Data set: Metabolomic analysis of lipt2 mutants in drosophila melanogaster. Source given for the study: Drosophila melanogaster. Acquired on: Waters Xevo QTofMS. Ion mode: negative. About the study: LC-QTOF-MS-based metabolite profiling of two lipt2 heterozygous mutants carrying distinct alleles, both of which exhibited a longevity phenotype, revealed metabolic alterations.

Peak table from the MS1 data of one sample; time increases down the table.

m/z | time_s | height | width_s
248.970 | 986 | 3.2e1 | 8
527.451 | 987 | 7.3e1 | 5
209.002 | 987 | 2.3e1 | 8
283.266 | 988 | 2.2e2 | 43
223.027 | 989 | 2.2e1 | 7
234.981 | 989 | 1.9e1 | 10
128.947 | 990 | 2.4e1 | 10
112.986 | 991 | 3.7e2 | 59
199.169 | 993 | 4.7e1 | 5
99.007 | 994 | 3.2e1 | 29
279.236 | 995 | 7.3e1 | 12
281.251 | 997 | 4.3e1 | 17
248.961 | 997 | 3.0e1 | 8
256.241 | 997 | 2.6e1 | 6
223.018 | 999 | 2.3e1 | 8
459.329 | 999 | 3.3e1 | 8
89.024 | 1000 | 3.2e1 | 6
316.958 | 1000 | 1.8e1 | 8
180.971 | 1000 | 1.7e1 | 8
100.934 | 1001 | 4.8e2 | 3
130.944 | 1001 | 3.9e2 | 41
101.934 | 1001 | 7.5e1 | 5
125.042 | 1001 | 4.5e1 | 6
98.939 | 1001 | 2.1e1 | 4
141.016 | 1002 | 4.5e3 | 4
127.001 | 1002 | 1.4e3 | 4
59.014 | 1002 | 4.4e2 | 5
223.021 | 1002 | 4.1e2 | 3
305.025 | 1002 | 3.9e2 | 3
291.009 | 1002 | 2.5e2 | 3
373.014 | 1002 | 1.6e2 | 3
209.005 | 1002 | 1.4e2 | 4
469.030 | 1002 | 1.2e2 | 4
276.995 | 1002 | 1.0e2 | 4
359.000 | 1002 | 6.9e1 | 4
194.992 | 1002 | 4.7e1 | 6
119.036 | 1002 | 3.0e1 | 6
344.982 | 1002 | 2.7e1 | 5
116.972 | 1002 | 2.1e1 | 5
141.340 | 1002 | 2.1e1 | 3
